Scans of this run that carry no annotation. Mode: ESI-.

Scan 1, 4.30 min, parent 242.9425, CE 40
* x=74.0238 | h=4
* x=74.0327 | h=3
* x=75.0361 | h=27
* x=76.0395 | h=100
* x=89.0432 | h=3
* x=146.9607 | h=14
* x=174.9554 | h=2

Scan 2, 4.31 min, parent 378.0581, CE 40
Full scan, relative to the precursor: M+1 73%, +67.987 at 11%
* x=78.9590 | h=100
* x=96.9700 | h=22
* x=150.9796 | h=54
* x=151.9830 | h=7
* x=192.9899 | h=2
* x=223.0005 | h=7
* x=241.0110 | h=14
* x=242.0143 | h=4

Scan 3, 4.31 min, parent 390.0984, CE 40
* x=78.9590 | h=100
* x=96.9700 | h=20
* x=151.9831 | h=2
* x=152.9864 | h=14
* x=153.9897 | h=46
* x=228.0173 | h=3
* x=229.0205 | h=5
* x=246.0277 | h=5
* x=247.0311 | h=9

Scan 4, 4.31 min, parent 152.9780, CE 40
* x=64.9986 | h=12
* x=66.9942 | h=22
* x=76.0395 | h=2
* x=108.9887 | h=38
* x=110.9843 | h=100
* x=152.9780 | h=3

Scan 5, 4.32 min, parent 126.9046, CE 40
* x=71.0133 | h=1
* x=81.0347 | h=1
* x=82.9462 | h=1
* x=82.9896 | h=31
* x=83.0505 | h=7
* x=84.9854 | h=7
* x=97.0300 | h=1
* x=98.9851 | h=2
* x=99.0468 | h=1
* x=126.9047 | h=100

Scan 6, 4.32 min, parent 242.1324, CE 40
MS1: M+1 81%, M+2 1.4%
* x=74.0239 | h=4
* x=74.0328 | h=6
* x=75.0361 | h=30
* x=76.0395 | h=100
* x=89.0432 | h=3
* x=146.9608 | h=17
* x=174.9556 | h=4

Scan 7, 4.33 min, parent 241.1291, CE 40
* x=73.0294 | h=4
* x=74.0239 | h=4
* x=74.0327 | h=10
* x=75.0362 | h=40
* x=76.0395 | h=100
* x=89.0431 | h=3
* x=146.9608 | h=18
* x=174.9556 | h=4

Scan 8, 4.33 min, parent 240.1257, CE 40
* x=73.0206 | h=3
* x=73.0294 | h=11
* x=74.0239 | h=4
* x=74.0328 | h=22
* x=75.0361 | h=69
* x=76.0395 | h=100
* x=78.9590 | h=3
* x=88.0398 | h=2
* x=89.0431 | h=3
* x=150.9798 | h=2

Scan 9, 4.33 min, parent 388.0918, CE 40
* x=78.9590 | h=100
* x=88.0406 | h=3
* x=96.9701 | h=23
* x=150.9798 | h=2
* x=151.9831 | h=7
* x=152.9865 | h=26
* x=153.9898 | h=33
* x=227.0139 | h=2
* x=228.0173 | h=4
* x=229.0207 | h=2
* x=244.0211 | h=2
* x=245.0244 | h=4
* x=246.0277 | h=8
* x=247.0311 | h=4

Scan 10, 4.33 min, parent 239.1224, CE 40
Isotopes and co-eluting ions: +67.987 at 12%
* x=73.0294 | h=30
* x=74.0327 | h=49
* x=75.0361 | h=87
* x=76.0395 | h=100
* x=78.9590 | h=5
* x=88.0396 | h=2
* x=89.0431 | h=3
* x=95.0255 | h=2
* x=150.9799 | h=4
* x=173.1008 | h=3

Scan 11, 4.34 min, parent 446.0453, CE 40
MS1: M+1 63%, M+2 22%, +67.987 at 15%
* x=78.9590 | h=100
* x=88.0407 | h=4
* x=91.0506 | h=5
* x=96.9700 | h=33
* x=150.9797 | h=54
* x=151.9827 | h=6
* x=174.9553 | h=5
* x=192.9903 | h=3
* x=223.0007 | h=12
* x=224.0044 | h=3
* x=241.0112 | h=32
* x=242.0143 | h=9

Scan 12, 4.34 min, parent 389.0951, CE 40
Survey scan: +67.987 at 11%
* x=78.9590 | h=100
* x=96.9700 | h=23
* x=151.9830 | h=4
* x=152.9864 | h=17
* x=153.9898 | h=42
* x=228.0171 | h=3
* x=229.0204 | h=4
* x=246.0277 | h=6
* x=247.0311 | h=8

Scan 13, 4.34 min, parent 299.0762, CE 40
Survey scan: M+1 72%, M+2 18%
* x=59.0135 | h=42
* x=71.0137 | h=65
* x=72.9930 | h=13
* x=73.0294 | h=20
* x=85.0296 | h=11
* x=89.0246 | h=99
* x=90.0280 | h=14
* x=93.0349 | h=25
* x=94.0383 | h=9
* x=101.0247 | h=52
* x=102.0281 | h=10
* x=113.0245 | h=36
* x=119.0346 | h=26
* x=136.0162 | h=10
* x=137.0241 | h=100
* x=138.0274 | h=34
* x=179.0345 | h=38
* x=180.0380 | h=19

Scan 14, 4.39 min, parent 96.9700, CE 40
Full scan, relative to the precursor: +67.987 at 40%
* x=78.9590 | h=100
* x=96.9699 | h=20

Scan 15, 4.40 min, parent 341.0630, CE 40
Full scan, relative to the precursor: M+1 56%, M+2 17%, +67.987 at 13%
* x=78.9590 | h=100
* x=96.9700 | h=36
* x=150.9796 | h=44
* x=151.9830 | h=6
* x=223.0003 | h=5
* x=241.0111 | h=8
* x=242.0143 | h=2

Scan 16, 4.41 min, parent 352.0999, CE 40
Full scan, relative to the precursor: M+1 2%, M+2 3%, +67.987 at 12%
* x=78.9590 | h=100
* x=96.9700 | h=36
* x=152.9865 | h=9
* x=153.9897 | h=39
* x=208.0836 | h=6
* x=215.1066 | h=3
* x=216.1097 | h=5
* x=229.0205 | h=4
* x=246.0280 | h=2
* x=247.0313 | h=7

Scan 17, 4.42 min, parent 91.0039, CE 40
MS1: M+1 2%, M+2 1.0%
* x=67.3433 | h=8
* x=77.2721 | h=10
* x=89.0246 | h=100
* x=89.3939 | h=9

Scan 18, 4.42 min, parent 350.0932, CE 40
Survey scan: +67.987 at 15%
* x=78.9590 | h=100
* x=96.9701 | h=50
* x=151.9830 | h=2
* x=152.9867 | h=13
* x=153.9898 | h=29
* x=208.0833 | h=4
* x=214.1043 | h=3
* x=215.1068 | h=8
* x=216.1102 | h=10
* x=229.0212 | h=3
* x=246.0272 | h=3
* x=247.0316 | h=5

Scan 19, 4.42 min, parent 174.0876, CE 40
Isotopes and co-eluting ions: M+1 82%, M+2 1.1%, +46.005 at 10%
* x=57.0342 | h=5
* x=71.0500 | h=3
* x=74.0157 | h=4
* x=85.0661 | h=3
* x=111.0822 | h=2
* x=118.9659 | h=38
* x=127.0759 | h=2
* x=129.0918 | h=2
* x=146.9608 | h=100
* x=147.9647 | h=2
* x=156.0748 | h=8

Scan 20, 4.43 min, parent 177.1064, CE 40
* x=58.0405 | h=10
* x=59.0468 | h=9
* x=60.0531 | h=11
* x=74.0690 | h=8
* x=75.0754 | h=7
* x=87.0786 | h=8
* x=90.9984 | h=12
* x=118.9659 | h=62
* x=119.9695 | h=7
* x=122.9588 | h=14
* x=134.9878 | h=17
* x=146.9608 | h=100
* x=147.9642 | h=30
* x=148.9566 | h=7
* x=148.9652 | h=9
* x=150.9536 | h=34
* x=158.9507 | h=14
* x=177.1067 | h=8

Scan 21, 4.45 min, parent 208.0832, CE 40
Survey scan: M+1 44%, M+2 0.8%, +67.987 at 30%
* x=78.9591 | h=13
* x=87.9255 | h=100
* x=103.9206 | h=94
* x=104.9283 | h=16
* x=105.9361 | h=15
* x=106.9237 | h=18
* x=107.9318 | h=13
* x=108.9395 | h=11
* x=118.9929 | h=16
* x=119.9149 | h=14
* x=120.9390 | h=39
* x=123.9460 | h=12
* x=135.0308 | h=13
* x=162.9824 | h=14
* x=164.9284 | h=13
* x=193.0600 | h=98
* x=194.0634 | h=55
* x=208.0833 | h=99

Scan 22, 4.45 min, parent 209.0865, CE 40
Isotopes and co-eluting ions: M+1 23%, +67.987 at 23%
* x=78.9592 | h=10
* x=87.9255 | h=100
* x=90.9292 | h=10
* x=103.9206 | h=76
* x=104.9282 | h=19
* x=105.9361 | h=15
* x=106.9240 | h=21
* x=107.9317 | h=13
* x=108.9394 | h=14
* x=119.9149 | h=10
* x=120.9391 | h=54
* x=122.9184 | h=11
* x=123.9459 | h=14
* x=125.9420 | h=15
* x=164.9285 | h=13
* x=193.0600 | h=70
* x=194.0629 | h=32
* x=209.0866 | h=39

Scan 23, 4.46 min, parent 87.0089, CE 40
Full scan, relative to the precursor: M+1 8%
* x=56.0146 | h=9
* x=72.0168 | h=9
* x=84.9853 | h=11
* x=84.9909 | h=12
* x=87.0087 | h=100

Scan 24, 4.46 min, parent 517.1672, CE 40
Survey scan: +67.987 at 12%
* x=78.9590 | h=53
* x=96.9700 | h=100
* x=150.9796 | h=5
* x=241.0107 | h=5
* x=259.0221 | h=4

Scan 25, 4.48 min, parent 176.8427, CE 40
* x=118.9659 | h=52
* x=133.9532 | h=2
* x=146.9608 | h=100
* x=147.9641 | h=5
* x=176.8428 | h=21

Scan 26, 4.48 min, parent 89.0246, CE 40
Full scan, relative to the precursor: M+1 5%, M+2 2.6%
* x=58.8901 | h=2
* x=65.0229 | h=2
* x=87.0088 | h=4
* x=89.0246 | h=100

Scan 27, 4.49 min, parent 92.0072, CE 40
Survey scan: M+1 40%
* x=60.9581 | h=76
* x=62.4469 | h=76
* x=64.1459 | h=69
* x=65.9985 | h=100
* x=80.4137 | h=73

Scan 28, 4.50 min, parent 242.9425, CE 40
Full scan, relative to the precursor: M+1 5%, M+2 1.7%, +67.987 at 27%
* x=76.0395 | h=3
* x=118.9659 | h=6
* x=146.9608 | h=100
* x=147.9639 | h=3
* x=174.9555 | h=20

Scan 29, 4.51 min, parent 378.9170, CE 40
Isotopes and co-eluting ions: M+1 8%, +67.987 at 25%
* x=78.9591 | h=100
* x=96.9701 | h=60
* x=146.9608 | h=43
* x=150.9797 | h=10
* x=174.9556 | h=75
* x=200.9852 | h=9
* x=241.0110 | h=7

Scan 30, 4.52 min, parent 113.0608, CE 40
* x=68.9955 | h=100
* x=84.9909 | h=3

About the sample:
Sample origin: Caenorhabditis elegans
Fraction: 4-4.5 min
Treatment: heat shock
Method: negative mode
Run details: fractionation: fraction 4-4.5 min
Project: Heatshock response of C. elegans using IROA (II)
